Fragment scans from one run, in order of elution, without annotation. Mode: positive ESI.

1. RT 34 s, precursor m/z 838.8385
90.9763,5  158.9639,10  226.9513,100  227.9546,3  294.9386,4  362.9259,12  430.9134,3

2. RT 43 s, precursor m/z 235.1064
78.9124,1  87.0949,1  111.0535,15  113.9636,4  117.9978,2  122.0526,1  131.9741,11  151.0389,44  182.9149,1  189.9479,1  207.0322,2  224.9279,2  229.9262,5  235.1061,100

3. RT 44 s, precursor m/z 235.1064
111.0535,15  113.9635,9  117.9980,1  131.9742,16  149.9939,1  151.0388,46  154.9904,3  193.1228,1  207.0322,3  211.9009,2  211.9326,2  224.9279,2  229.9249,4  235.1061,100

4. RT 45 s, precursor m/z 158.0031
97.0072,17  106.9916,14  125.0022,100  130.0076,4  143.0132,3  147.9894,3  148.0177,5  158.0022,9

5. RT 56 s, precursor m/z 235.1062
111.0532,16  113.9632,8  131.9740,14  151.0386,49  154.9899,1  163.0274,1  181.0377,1  207.0315,5  207.0538,6  211.9291,3  224.9275,1  229.9266,3  235.1056,100

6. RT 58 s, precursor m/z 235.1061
111.0532,16  113.9631,6  131.9740,11  151.0386,48  154.9896,1  163.0272,1  193.1211,1  207.0326,5  207.0537,7  211.9299,1  224.9276,1  229.9262,4  235.1057,100

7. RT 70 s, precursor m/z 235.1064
111.0534,16  113.9635,5  131.9741,8  151.0388,47  207.0309,1  207.0545,2  211.9312,1  224.9274,2  229.9267,4  235.1059,100

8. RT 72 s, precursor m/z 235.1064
111.0534,18  113.9634,6  131.9741,10  151.0389,49  154.9901,2  207.0308,1  207.0528,2  211.9299,2  229.9274,4  235.1060,100

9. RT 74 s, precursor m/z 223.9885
58.9414,7  106.8541,7  116.9657,19  129.1628,7  132.0707,6  133.9049,16  137.9644,10  139.9815,20  142.9824,13  153.9593,28  155.9748,68  156.9823,16  156.9969,60  159.0122,13  174.9932,27  177.9566,57  182.9621,12  185.0285,11  197.0294,14  199.0448,45  200.9723,100  201.0600,15

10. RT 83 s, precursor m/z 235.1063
111.0534,19  113.9635,6  131.9740,8  151.0387,51  182.9137,1  207.0533,2  211.9294,2  224.9264,2  229.9261,4  235.1058,100

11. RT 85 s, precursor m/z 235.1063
111.0533,17  113.9634,5  131.9739,6  151.0387,48  207.0320,2  207.0539,2  224.9261,1  229.9270,3  235.1058,100

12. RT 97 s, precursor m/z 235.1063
111.0533,17  113.9634,5  131.9742,7  148.9896,1  151.0388,50  207.0313,2  207.0531,1  211.9296,1  222.1420,1  224.9274,2  229.9262,3  235.1058,100

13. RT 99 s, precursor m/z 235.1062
62.0588,1  111.0532,16  113.9634,3  131.9739,7  151.0387,48  154.9901,1  207.0314,3  207.0538,1  224.9261,1  229.9267,4  235.1056,100

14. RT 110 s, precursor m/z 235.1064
54.0653,1  111.0534,18  113.9631,4  131.9743,6  151.0388,51  207.0309,3  207.0537,1  224.9269,1  229.9266,4  235.1059,100

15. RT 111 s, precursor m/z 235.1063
111.0533,17  113.9632,3  131.9738,6  148.9895,1  151.0387,50  207.0315,3  207.0528,2  224.9251,1  229.9265,4  235.1059,100

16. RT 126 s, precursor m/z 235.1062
111.0532,18  113.9633,3  131.9738,6  151.0386,45  163.0273,1  207.0311,2  207.0540,1  229.9256,3  235.1056,100

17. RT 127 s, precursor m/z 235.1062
111.0533,17  113.9634,3  131.9742,5  151.0387,47  207.0310,3  207.0537,2  229.9268,5  235.1057,100

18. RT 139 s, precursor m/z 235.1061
111.0532,15  113.9633,4  131.9739,6  151.0387,46  207.0315,2  224.8161,1  224.9283,1  229.9268,3  235.1059,100

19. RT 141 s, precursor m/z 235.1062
111.0532,17  113.9630,3  131.9736,6  151.0387,48  155.1024,1  207.0303,1  207.0526,2  224.9260,2  229.9276,4  235.1057,100

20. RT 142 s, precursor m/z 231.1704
55.0803,5  72.0617,5  73.8876,6  84.9594,9  90.0576,5  109.0965,6  120.9810,24  129.0701,6  134.9171,6  138.9907,12  139.9975,5  140.9074,9  145.1176,6  146.0007,7  192.9108,51  210.9210,100  228.9309,13

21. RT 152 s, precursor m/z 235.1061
111.0533,18  113.9636,3  131.9742,5  151.0387,52  207.0316,3  207.0544,3  211.9300,2  229.9276,3  235.1059,100

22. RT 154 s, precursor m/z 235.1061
111.0533,18  113.9635,3  131.9742,6  151.0388,45  204.8210,1  207.0306,2  224.9271,1  229.9269,4  235.1060,100

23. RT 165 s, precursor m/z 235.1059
107.1401,1  111.0532,18  113.9633,2  131.9742,4  151.0387,46  182.9133,1  184.9293,1  207.0309,2  207.0533,2  224.9277,1  229.9279,2  235.1057,100

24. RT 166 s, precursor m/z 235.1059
111.0534,16  113.9630,2  131.9744,4  151.0388,46  186.1316,1  207.0310,2  207.0544,1  229.9261,3  235.1059,100

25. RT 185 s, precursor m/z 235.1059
86.0962,5  111.0534,16  113.9637,2  131.9745,4  151.0388,51  224.9288,2  229.9283,2  235.1060,100

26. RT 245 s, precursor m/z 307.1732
185.1363,100  186.1397,6  307.1730,83

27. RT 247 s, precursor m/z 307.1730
185.1364,100  186.1397,8  307.1731,75

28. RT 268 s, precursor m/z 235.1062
50.9411,1  57.9279,1  60.0831,1  102.0459,1  107.0550,1  111.0533,18  113.9634,2  131.9743,3  151.0386,47  168.8915,1  170.0354,1  179.1052,1  193.1237,1  207.0320,1  207.0542,4  224.9273,1  229.9283,2  235.1059,100

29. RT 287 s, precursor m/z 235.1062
66.0736,1  71.1055,1  95.1195,1  98.9555,1  102.0191,1  111.0534,18  113.9630,2  119.8407,1  125.0807,1  131.9738,3  151.0389,49  196.9039,1  207.0531,2  224.9268,2  229.9278,3  235.1060,100

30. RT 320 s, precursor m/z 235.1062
62.0285,1  91.8937,1  111.0535,14  112.0068,1  131.9281,1  131.9740,3  151.0388,51  182.8463,1  207.0552,1  224.9273,1  229.9286,4  235.1062,100

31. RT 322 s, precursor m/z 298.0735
139.0741,2  156.1014,4  170.1165,3  174.1121,5  239.0363,4  257.0464,10  275.0573,100  293.0679,14  298.0730,5

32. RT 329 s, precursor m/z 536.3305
90.8861,2  93.9006,2  108.1335,1  119.8789,2  134.1349,2  134.9612,2  137.0133,2  152.0572,5  167.0852,3  212.0906,2  228.0094,2  230.8389,2  307.6764,2  323.7443,2  349.2093,22  363.2243,12  388.4180,2  436.9266,2  536.3295,100

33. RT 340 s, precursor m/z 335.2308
65.8938,4  68.0994,4  73.0652,4  91.0917,4  116.9765,4  126.1523,4  134.1445,4  140.0513,5  247.2376,4  253.8871,5  275.1244,9  277.1387,8  297.2905,4  335.2299,100

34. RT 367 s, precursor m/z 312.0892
152.0241,3  176.2290,2  192.8905,2  215.0364,7  253.0516,6  271.0624,21  289.0731,100  305.7886,2  307.0836,26  312.0891,8

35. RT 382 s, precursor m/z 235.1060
59.0065,1  59.0599,1  70.9681,2  105.0278,1  111.0532,18  113.9632,2  130.9538,2  131.9743,2  151.0388,54  164.0008,2  178.9578,2  179.1071,2  207.0529,2  235.1062,100

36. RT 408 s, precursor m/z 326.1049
50.0683,3  56.9140,3  58.9820,3  99.0608,3  104.8550,3  129.0789,3  142.8228,3  149.9401,4  181.0842,3  213.1966,3  229.0524,8  242.1833,3  255.0674,8  267.0676,10  285.0777,25  293.0702,3  303.0883,100  321.0988,24  326.1044,10

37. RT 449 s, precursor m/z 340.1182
66.0803,4  97.0154,4  112.0124,4  123.1543,4  189.2381,4  199.9848,4  223.9547,5  243.0670,13  269.0836,12  281.0826,20  299.0929,41  300.2138,5  317.1036,100  335.1151,29  340.1219,8

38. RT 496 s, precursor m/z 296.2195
58.9792,15  81.0698,16  148.0595,16  218.7705,16  244.8850,37  261.2198,34  272.8791,19  279.2307,100

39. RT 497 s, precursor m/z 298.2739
69.0704,37  81.0695,45  83.0852,63  95.0850,57  97.1008,66  109.1008,51  111.1167,45  123.1167,52  137.1325,31  141.1273,42  147.1163,32  149.1320,25  155.1428,65  161.1320,31  165.1270,25  175.1479,26  179.1428,34  235.2415,27  245.2262,100  253.2523,60  263.2364,84  281.2476,39

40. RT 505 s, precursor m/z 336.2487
96.8728,3  98.0867,3  100.0250,3  116.1067,7  118.1123,2  121.0455,2  125.1526,3  126.0504,3  180.1771,2  194.1153,6  208.1304,12  215.7805,3  254.0400,3  255.0110,3  281.0124,3  336.2513,100

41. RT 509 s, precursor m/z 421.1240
53.9841,4  60.9274,5  81.0974,4  86.9062,4  115.1321,5  160.8893,5  181.2223,4  197.2173,5  306.2504,5  333.2364,9  355.0668,8  375.0878,18  380.0959,17  393.1019,94  398.1074,100  416.1183,91  421.1231,12

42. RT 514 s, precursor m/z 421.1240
339.0762,3  355.0652,9  375.0922,23  380.0964,7  393.1024,100  398.1079,53  416.1187,47  421.1260,8

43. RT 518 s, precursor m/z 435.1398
56.0569,2  65.0643,2  88.0672,2  91.0926,2  133.1508,2  141.9687,2  146.9718,2  147.9938,2  164.8077,3  299.0039,13  313.0198,9  317.0152,5  355.0670,3  369.0805,8  371.1014,2  387.2099,2  389.1074,12  394.1118,13  407.1180,50  412.1232,100  430.1343,96  435.1377,6

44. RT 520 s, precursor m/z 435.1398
284.9894,3  299.0034,2  351.0700,3  355.0646,3  369.0811,3  371.1001,3  389.1056,12  394.1124,10  407.1180,56  412.1233,100  430.1339,84  435.1400,11

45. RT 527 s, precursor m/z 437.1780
205.0515,5  210.1842,9  218.0590,5  219.0672,12  227.2111,3  232.0750,9  233.0823,7  240.0476,3  246.0900,5  274.1204,6  299.0223,4  334.1669,13  353.0706,6  371.0803,5  391.1058,9  396.1133,9  408.1188,3  409.1167,50  414.1225,54  431.1346,4  432.1340,100  437.1845,23

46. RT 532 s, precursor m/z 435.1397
369.0811,5  371.0947,3  389.1071,15  390.1100,2  394.1111,11  395.1139,2  407.1182,47  408.1210,8  412.1232,100  413.1260,18  430.1340,64  431.1364,12  435.1391,10

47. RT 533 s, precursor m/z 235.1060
111.0535,22  151.0390,55  152.0423,3  235.1061,100

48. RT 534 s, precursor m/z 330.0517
289.0240,4  307.0357,92  308.0385,4  325.0463,100  326.0490,5  330.0515,16

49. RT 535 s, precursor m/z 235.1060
111.0534,17  151.0389,45  235.1059,100

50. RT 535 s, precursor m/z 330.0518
289.0240,3  307.0352,63  325.0458,100  330.0512,12

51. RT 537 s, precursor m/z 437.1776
205.0523,4  218.0606,21  219.0677,44  231.0686,9  232.0755,45  233.0836,11  246.0915,5  273.1149,5  274.1219,11  299.0242,8  311.0241,11  313.0399,7  353.0723,8  371.0789,5  391.1082,12  396.1093,7  408.1232,10  409.1175,87  414.1235,48  427.1268,4  432.1346,100  437.1829,16

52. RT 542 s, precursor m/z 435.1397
353.0827,2  369.0810,15  387.0921,3  389.1072,32  394.1105,3  407.1180,100  408.1209,6  412.1230,27  430.1341,17  435.1386,3

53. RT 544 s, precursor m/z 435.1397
369.0812,13  387.0918,3  389.1070,28  394.1114,3  407.1180,100  412.1232,25  425.1290,2  430.1341,20  435.1397,3

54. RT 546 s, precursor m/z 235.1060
111.0533,15  151.0388,45  235.1058,100

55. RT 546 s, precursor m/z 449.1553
299.0011,5  313.0179,7  317.0126,4  327.0343,3  331.0304,2  365.0877,5  369.0799,3  383.0978,14  385.1150,3  403.1229,14  408.1262,13  421.1335,71  426.1388,100  444.1494,92  449.1536,14

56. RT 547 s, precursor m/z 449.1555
299.0031,3  327.0312,4  365.0865,5  369.0803,4  381.0812,2  383.0968,18  385.1101,4  401.1080,3  403.1220,21  408.1277,10  421.1338,100  426.1389,97  439.1422,3  444.1497,91  449.1535,13

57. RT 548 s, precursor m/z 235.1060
111.0534,17  151.0388,46  235.1059,100

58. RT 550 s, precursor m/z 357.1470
59.0716,1  60.9554,1  67.0920,1  99.9457,1  104.0730,1  114.9747,1  160.9748,1  221.8572,1  244.1140,1  296.2941,17  298.1145,1  317.6845,1  345.3114,1  357.1464,100

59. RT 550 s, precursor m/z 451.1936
180.1594,3  205.0526,4  219.0680,3  232.0759,7  233.0827,6  246.0921,10  247.0988,5  260.1061,5  261.1152,3  299.0250,4  313.0403,4  337.2344,3  348.1831,16  367.0879,5  385.0945,6  405.1228,10  410.1299,8  422.1381,7  423.1325,42  427.1364,3  428.1385,45  446.1494,100

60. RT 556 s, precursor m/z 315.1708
114.9612,4  153.1023,4  154.1084,48  155.1122,4  170.0856,91  171.0893,7  181.0866,2  186.1648,4  315.1708,100

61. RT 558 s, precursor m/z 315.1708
114.9612,4  153.1023,4  154.1084,42  155.1121,3  170.0856,81  171.0891,6  181.0866,2  186.1649,4  315.1708,100

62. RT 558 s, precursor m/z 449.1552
243.0462,6  257.0613,5  271.0777,6  365.0829,3  383.0965,8  385.1111,3  403.1227,23  408.1261,15  421.1335,100  426.1388,100  444.1498,94  449.1533,13

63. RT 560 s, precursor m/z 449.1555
229.0312,4  285.0942,4  365.0882,3  367.1044,2  381.0793,2  383.0964,9  403.1226,22  408.1262,11  421.1336,100  426.1389,62  444.1497,63  449.1536,10

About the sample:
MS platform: LTQ Orbitrap Elite
Study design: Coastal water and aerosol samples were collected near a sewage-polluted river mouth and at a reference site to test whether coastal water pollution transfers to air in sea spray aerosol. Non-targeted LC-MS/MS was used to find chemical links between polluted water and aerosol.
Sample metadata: run type: blank
Title: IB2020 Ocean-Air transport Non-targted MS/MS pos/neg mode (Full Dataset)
